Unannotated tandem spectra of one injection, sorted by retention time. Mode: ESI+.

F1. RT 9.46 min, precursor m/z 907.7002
305.9818 = 199
306.9792 = 60
333.2008 = 90
334.2148 = 31
575.4915 = 24
648.6292 = 29
651.4662 = 29
652.4721 = 29
767.4891 = 21
782.5579 = 48
905.7325 = 25
907.7046 = 1000

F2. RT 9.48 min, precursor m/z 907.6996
146.9831 = 21
184.0703 = 24
268.0062 = 19
305.9820 = 290
306.9800 = 26
333.2041 = 155
575.5112 = 20
576.5012 = 25
603.5294 = 21
627.4675 = 34
648.6228 = 40
651.4718 = 41
782.5681 = 32
783.5623 = 19
905.7643 = 18
907.7006 = 1000

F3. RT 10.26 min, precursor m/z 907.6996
263.2409 = 20
289.9862 = 34
303.9830 = 46
305.9791 = 540
306.9804 = 102
333.2015 = 132
334.2039 = 32
575.5079 = 23
577.5060 = 20
599.4915 = 24
603.5260 = 37
604.5380 = 19
627.4606 = 43
651.4603 = 43
652.4642 = 22
905.4876 = 19
905.7445 = 24
907.7006 = 1000

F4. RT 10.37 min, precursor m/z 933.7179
305.9813 = 68
333.2045 = 82
335.2083 = 29
599.5050 = 56
651.4495 = 50
653.4777 = 50
808.5739 = 37
931.7582 = 48
933.7189 = 1000

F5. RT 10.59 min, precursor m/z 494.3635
187.0368 = 1000
188.0399 = 112
205.0452 = 35
453.3340 = 274
454.3396 = 99

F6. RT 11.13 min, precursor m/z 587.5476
587.4186 = 52
587.5510 = 1000

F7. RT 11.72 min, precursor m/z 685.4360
685.3365 = 19
685.4365 = 1000

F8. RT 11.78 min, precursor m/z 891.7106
319.2221 = 73
573.4801 = 23
595.4673 = 40
613.4842 = 21
635.4580 = 55
889.6913 = 55
891.7047 = 1000

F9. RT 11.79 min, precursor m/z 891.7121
319.2246 = 77
320.2297 = 22
613.4791 = 24
614.4874 = 20
635.4680 = 45
636.4623 = 28
889.1624 = 17
889.6911 = 61
891.7062 = 1000

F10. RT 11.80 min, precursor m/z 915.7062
307.2616 = 36
319.2239 = 159
321.2370 = 37
597.4911 = 28
599.4996 = 32
615.4929 = 29
635.4612 = 65
637.4782 = 113
911.7334 = 158
912.7344 = 154
913.7374 = 87
915.7064 = 1000

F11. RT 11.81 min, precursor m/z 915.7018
319.2258 = 177
320.2278 = 38
321.2391 = 85
599.5068 = 43
615.5021 = 58
616.5178 = 24
635.4705 = 38
637.4844 = 177
638.4922 = 33
911.7342 = 116
912.7301 = 147
912.8265 = 25
913.7296 = 86
915.7074 = 1000

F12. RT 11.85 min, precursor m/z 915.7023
319.2238 = 47
320.2290 = 28
599.5070 = 33
615.5056 = 23
635.4739 = 25
636.4702 = 29
637.4793 = 57
638.4847 = 54
911.7310 = 62
912.7317 = 80
913.6837 = 21
913.7344 = 22
915.7068 = 1000

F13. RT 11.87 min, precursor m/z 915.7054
319.2258 = 143
320.2274 = 31
597.4841 = 41
599.4902 = 19
615.5005 = 44
620.4727 = 19
621.4860 = 22
635.4661 = 45
637.4839 = 121
638.4903 = 38
655.4977 = 19
911.7244 = 58
912.7296 = 50
913.7341 = 26
915.7084 = 1000

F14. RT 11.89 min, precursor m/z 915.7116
319.2257 = 126
320.2330 = 15
597.4860 = 18
599.5143 = 16
615.5015 = 16
616.5041 = 15
635.4723 = 45
636.4682 = 30
637.4824 = 94
638.4879 = 39
911.7476 = 47
912.7372 = 43
913.7419 = 24
915.7079 = 1000

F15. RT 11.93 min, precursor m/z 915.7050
319.2253 = 107
320.2293 = 23
597.4884 = 24
599.5020 = 12
615.5093 = 17
619.4656 = 14
635.4678 = 43
636.4550 = 16
637.4770 = 71
638.4826 = 26
911.7228 = 16
912.7350 = 19
913.7349 = 16
915.7072 = 1000

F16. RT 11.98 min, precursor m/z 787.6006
184.0725 = 249
187.0368 = 1000
188.0398 = 87
205.0449 = 53
623.5531 = 117
624.5576 = 71
787.5989 = 508

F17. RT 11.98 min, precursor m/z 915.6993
155.1077 = 12
319.2250 = 75
320.2290 = 19
597.5005 = 16
598.4940 = 15
615.4926 = 10
616.5099 = 14
619.4671 = 17
620.4697 = 10
621.4730 = 14
635.4610 = 43
636.4748 = 12
637.4754 = 54
638.4835 = 19
639.4824 = 14
913.7368 = 10
915.7068 = 1000

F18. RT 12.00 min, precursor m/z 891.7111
279.2330 = 8
317.2078 = 79
318.2111 = 9
319.2228 = 49
320.2262 = 16
573.4867 = 15
574.4981 = 8
575.5063 = 10
595.4690 = 19
611.4649 = 32
613.4833 = 36
614.4741 = 13
615.4864 = 8
633.4532 = 8
635.4648 = 39
636.4623 = 23
889.6922 = 245
891.7054 = 1000

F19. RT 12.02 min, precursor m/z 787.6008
184.0729 = 235
187.0369 = 1000
188.0411 = 75
205.0491 = 35
623.5534 = 67
624.5628 = 57
787.6016 = 640

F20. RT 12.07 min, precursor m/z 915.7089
133.1049 = 8
135.1144 = 8
317.2071 = 29
318.2097 = 12
319.2233 = 70
320.2262 = 22
597.4947 = 13
599.4964 = 13
613.4861 = 10
619.4753 = 14
621.4948 = 15
635.4691 = 74
636.4676 = 30
637.4827 = 56
638.4830 = 16
915.7051 = 1000

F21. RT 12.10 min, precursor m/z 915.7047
317.2105 = 58
319.2274 = 38
597.4962 = 11
621.4897 = 19
622.5002 = 10
635.4660 = 92
636.4689 = 35
637.4780 = 47
638.4828 = 21
915.7077 = 1000

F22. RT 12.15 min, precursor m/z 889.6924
317.2085 = 142
318.2134 = 22
319.2260 = 15
573.4970 = 18
575.5018 = 26
576.5067 = 12
595.4712 = 12
611.4662 = 63
612.4740 = 31
613.4800 = 21
614.4925 = 14
633.4513 = 47
634.4495 = 23
635.4656 = 49
636.4709 = 14
885.7224 = 13
886.7194 = 22
889.6922 = 1000

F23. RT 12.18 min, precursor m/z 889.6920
317.2108 = 156
318.2125 = 27
319.2193 = 18
573.4815 = 19
574.4978 = 14
575.4986 = 18
576.5112 = 14
595.4778 = 11
611.4688 = 80
612.4716 = 34
613.4802 = 27
633.4524 = 51
634.4557 = 22
635.4640 = 42
636.4661 = 12
885.7083 = 10
886.7265 = 20
889.6924 = 1000

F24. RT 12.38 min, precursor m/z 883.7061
317.2124 = 29
333.2049 = 62
573.4871 = 32
575.5009 = 30
589.4789 = 35
611.4666 = 23
613.4749 = 32
627.4503 = 53
628.4624 = 23
633.4463 = 23
883.7002 = 1000

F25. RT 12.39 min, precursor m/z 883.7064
259.2099 = 27
277.2162 = 27
317.2001 = 28
333.2038 = 120
573.4893 = 52
575.5046 = 31
576.4999 = 31
611.4561 = 28
613.4826 = 23
627.4510 = 53
628.4564 = 26
883.7001 = 1000

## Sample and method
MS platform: maXis
Method: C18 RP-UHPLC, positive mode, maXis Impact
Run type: blank
Project: GFOP - Food - Plate20 fruit/veg
